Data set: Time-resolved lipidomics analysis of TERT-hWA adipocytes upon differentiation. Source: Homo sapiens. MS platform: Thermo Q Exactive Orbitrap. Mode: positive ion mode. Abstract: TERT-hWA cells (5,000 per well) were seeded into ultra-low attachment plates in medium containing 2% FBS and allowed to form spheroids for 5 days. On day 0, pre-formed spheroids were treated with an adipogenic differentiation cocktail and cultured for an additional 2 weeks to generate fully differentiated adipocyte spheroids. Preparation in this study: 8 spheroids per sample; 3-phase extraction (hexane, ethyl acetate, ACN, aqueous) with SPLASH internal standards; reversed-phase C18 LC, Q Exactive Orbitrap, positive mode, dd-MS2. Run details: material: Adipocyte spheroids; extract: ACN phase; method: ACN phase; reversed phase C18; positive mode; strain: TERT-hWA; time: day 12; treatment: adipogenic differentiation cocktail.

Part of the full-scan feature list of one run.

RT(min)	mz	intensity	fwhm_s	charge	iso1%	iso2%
1.08	336.2528	4.2e4	43	-	-	-
1.08	338.2319	3.0e4	19	-	-	-
1.12	294.2641	1.6e5	11	-	-	-
1.12	311.1845	1.4e5	22	-	-	-
1.12	283.1901	6.2e4	32	-	-	-
1.12	386.2542	5.2e4	14	-	-	-
1.12	285.2054	4.5e4	27	-	-	-
1.12	330.2278	3.7e4	81	-	-	-
1.12	358.2602	2.9e4	22	-	-	-
1.17	322.2227	8.6e4	16	-	-	-
1.17	456.7116	8.3e4	22	-	-	-
1.17	354.2639	5.8e4	38	-	-	-
1.17	458.7086	5.8e4	19	-	-	-
1.17	514.6708	5.0e4	14	-	-	-
1.17	257.1538	4.4e4	16	-	-	-
1.17	572.6291	4.2e4	11	-	-	-
1.17	516.6679	4.0e4	14	-	-	-
1.17	400.7496	3.6e4	19	-	-	-
1.21	279.1956	1.7e5	16	-	-	-
1.21	338.2689	1.1e5	22	-	-	-
1.21	314.2326	1.1e5	24	-	-	-
1.21	303.2318	9.7e4	24	-	-	-
1.21	342.2640	9.3e4	24	-	-	-
1.21	338.7966	9.2e4	30	-	-	-
1.21	340.2486	8.8e4	19	-	-	-
1.21	340.7936	8.6e4	32	-	-	-
1.21	334.2953	8.2e4	16	-	-	-
1.21	342.2276	7.6e4	11	-	-	-
1.21	303.1948	7.5e4	22	-	-	-
1.21	364.2335	6.3e4	16	-	-	-
1.21	396.7554	5.2e4	22	-	-	-
1.21	440.2648	4.6e4	14	-	-	-
1.21	275.2006	4.6e4	30	-	-	-
1.21	376.2697	4.3e4	16	-	-	-
1.21	454.7141	4.0e4	14	-	-	-
1.21	261.1852	3.2e4	19	-	-	-
1.21	386.2907	2.7e4	27	-	-	-
1.26	282.8350	8.3e4	40	-	-	-
1.26	398.7525	7.3e4	22	-	-	-
1.26	270.2431	7.3e4	19	-	-	-
1.26	475.2924	6.7e4	14	-	-	-
1.26	283.2267	6.3e4	54	-	-	-
1.26	254.2482	5.5e4	24	-	-	-
1.26	732.5480	5.1e4	11	-	-	-
1.26	332.2434	5.0e4	30	-	-	-
1.26	408.7812	4.5e4	48	-	-	-
1.26	406.7843	4.2e4	43	-	-	-
1.26	292.2264	4.2e4	30	-	-	-
1.26	326.2691	3.9e4	51	-	-	-
1.26	315.3009	3.6e4	35	-	-	-
1.26	317.2103	3.5e4	27	-	-	-
1.26	420.2590	2.9e4	24	-	-	-
1.26	315.2725	2.5e4	38	-	-	-
1.30	271.1696	1.5e5	11	-	-	-
1.30	285.1851	1.4e5	19	-	-	-
1.30	280.8380	1.4e5	57	-	-	-
1.30	251.1282	1.0e5	11	-	-	-
1.30	365.2782	9.7e4	11	-	-	-
1.30	330.2641	7.3e4	46	-	-	-
1.30	328.2482	6.8e4	32	-	-	-
1.30	330.2427	5.8e4	8	-	-	-
1.30	257.2114	4.7e4	19	-	-	-
1.30	317.3166	4.7e4	19	-	-	-
1.30	370.2955	3.7e4	57	-	-	-
1.30	263.2008	3.5e4	24	-	-	-
1.35	350.2692	9.8e4	35	-	-	-
1.35	306.2642	8.9e4	8	-	-	-
1.35	344.1050	8.0e4	13	-	-	-
1.35	370.2591	7.6e4	22	-	-	-
1.35	305.2108	6.1e4	32	-	-	-
1.35	328.2850	6.0e4	30	-	-	-
1.35	266.1391	2.4e4	27	-	-	-
1.39	352.2850	1.3e5	22	1	25	-
1.39	325.1998	9.3e4	24	-	-	-
1.39	565.3543	9.2e4	11	-	-	-
1.39	323.2209	9.0e4	16	-	-	-
1.39	543.3412	8.9e4	11	-	-	-
1.39	343.1321	7.6e4	11	-	-	-
1.39	368.2800	7.3e4	21	-	-	-
1.39	356.2435	7.2e4	40	-	-	-
1.39	295.2267	5.2e4	89	-	-	-
1.39	307.2265	5.0e4	32	-	-	-
1.39	316.2264	4.2e4	27	-	-	-
1.39	374.2541	3.5e4	13	-	-	-
1.44	337.2356	1.1e5	16	-	-	-
1.44	521.3276	9.7e4	11	-	-	-
1.44	293.2100	9.5e4	38	-	-	-
1.44	376.3063	9.1e4	11	-	-	-
1.44	316.2849	9.0e4	27	-	-	-
1.44	253.1625	8.0e4	8	-	-	-
1.44	280.2485	7.5e4	19	-	-	-
1.44	348.8255	6.1e4	136	-	-	-
1.44	364.8106	5.7e4	136	-	-	-
1.44	346.2956	4.9e4	35	-	-	-
1.44	422.7697	2.9e4	123	-	-	-
1.44	290.2200	2.0e4	24	-	-	-
1.48	287.2007	8.5e4	40	-	-	-
1.48	466.2936	6.5e4	13	-	-	-
1.48	332.2588	6.1e4	19	-	-	-
1.48	309.1829	5.9e4	11	-	-	-
1.48	366.3008	5.6e4	24	-	-	-
1.48	350.8223	4.3e4	314	-	-	-
1.48	476.7692	2.1e4	27	-	-	-
1.53	277.1800	1.1e5	11	-	-	-
1.53	271.1155	8.8e4	11	-	-	-
1.53	364.2847	5.2e4	19	-	-	-
1.53	266.2117	3.6e4	19	-	-	-
1.53	278.2118	3.4e4	27	-	-	-
1.53	474.7722	2.7e4	40	-	-	-
1.53	468.2602	2.6e4	16	-	-	-
1.53	309.2421	2.5e4	30	-	-	-
1.53	352.8243	2.3e4	46	-	-	-
1.57	307.1885	1.4e5	11	-	-	-
1.57	384.2751	1.2e5	19	-	-	-
1.57	339.2169	1.1e5	11	-	-	-
1.57	382.2591	9.7e4	11	-	-	-
1.57	271.1906	5.5e4	13	-	-	-
1.57	286.2744	4.3e4	93	-	-	-
1.57	255.1783	2.9e4	11	-	-	-
1.62	265.2165	1.1e5	13	-	-	-
1.62	310.2742	6.7e4	8	-	-	-
1.62	306.2430	5.7e4	86	-	-	-
1.62	300.1809	2.1e4	24	-	-	-
1.66	294.2429	1.1e5	13	-	-	-
1.66	398.1744	6.4e4	11	-	-	-
1.66	380.2233	5.8e4	13	-	-	-
1.66	358.2955	5.2e4	67	-	-	-
1.66	261.2217	4.4e4	24	-	-	-
1.66	284.8498	2.4e4	38	-	-	-
1.66	350.2539	2.3e4	14	-	-	-
1.66	258.2431	2.3e4	19	-	-	-
1.71	386.2331	1.7e5	11	-	-	-
1.71	369.3477	1.4e5	11	-	-	-
1.71	372.2746	1.1e5	11	-	-	-
1.71	425.1352	1.1e5	13	-	-	-
1.71	415.1063	1.0e5	13	-	-	-
1.71	288.2536	9.6e4	11	-	-	-
1.71	477.0971	8.5e4	13	-	-	-
1.71	278.8936	8.1e4	128	-	-	-
1.71	251.2007	7.1e4	48	-	-	-
1.71	499.0793	6.3e4	13	-	-	-
1.71	412.3065	5.9e4	27	-	-	-
1.71	483.0937	4.9e4	13	-	-	-
1.71	271.2059	3.8e4	43	-	-	-
1.71	417.1033	3.5e4	11	-	-	-
1.71	566.8142	3.2e4	137	-	-	-
1.71	290.2330	3.1e4	32	-	-	-
1.71	280.8905	2.5e4	24	-	-	-
1.75	298.3473	1.4e5	14	-	-	-
1.75	343.2594	1.1e5	11	-	-	-
1.75	294.2643	1.0e5	16	-	-	-
1.75	368.3164	8.5e4	21	-	-	-
1.75	529.3831	8.0e4	11	-	-	-
1.75	294.8660	7.0e4	214	-	-	-
1.75	314.3055	6.8e4	8	-	-	-
1.75	616.4639	6.4e4	11	-	-	-
1.75	277.2377	6.2e4	11	-	-	-
1.75	345.2403	4.3e4	48	-	-	-
1.75	342.3736	3.2e4	16	-	-	-
1.75	334.2954	1.9e4	19	-	-	-
1.80	489.3578	1.7e5	8	-	-	-
1.80	416.2680	1.6e5	11	-	-	-
1.80	507.3699	1.0e5	11	-	-	-
1.80	334.2743	4.6e4	62	-	-	-
1.80	347.2556	3.8e4	24	-	-	-
1.80	488.7988	2.4e4	40	-	-	-
1.84	485.3568	1.7e5	11	-	-	-
1.84	320.2575	1.5e5	22	-	-	-
1.84	592.3732	1.4e5	8	-	-	-
1.84	288.9222	1.3e5	248	-	-	-
1.84	324.2534	1.2e5	21	-	-	-
1.84	343.3323	1.1e5	14	-	-	-
1.84	262.8882	1.0e5	187	-	-	-
1.84	289.2164	9.7e4	46	-	-	-
1.84	280.2638	8.6e4	11	-	-	-
1.84	572.4377	7.2e4	11	-	-	-
1.84	291.2317	3.4e4	48	-	-	-
1.84	285.1311	3.2e4	22	-	-	-
1.84	296.8628	2.7e4	104	-	-	-
1.84	486.7978	2.5e4	40	-	-	-
1.89	368.2925	1.5e5	11	-	-	-
1.89	864.6264	1.1e5	11	-	-	-
1.89	352.2485	9.3e4	16	-	-	-
1.89	265.1439	8.7e4	11	-	-	-
1.89	296.2588	8.6e4	27	-	-	-
1.89	528.4114	8.4e4	11	-	-	-
1.89	341.3165	7.9e4	16	-	-	-
1.89	366.2642	5.7e4	40	-	-	-
1.89	346.8805	4.8e4	139	-	-	-
1.89	746.5277	4.2e4	13	-	-	-
1.89	394.2956	3.1e4	38	-	-	-
1.89	300.8224	2.7e4	93	-	-	-
1.89	273.8615	2.7e4	43	-	-	-
1.89	550.8437	2.6e4	27	-	-	-
1.89	277.2163	2.5e4	29	-	-	-
1.89	420.8121	2.5e4	46	-	-	-
1.89	404.8394	2.4e4	38	-	-	-
1.89	251.1278	2.2e4	35	-	-	-
1.93	488.3589	1.6e5	8	-	-	-
1.93	284.8701	1.2e5	254	-	-	-
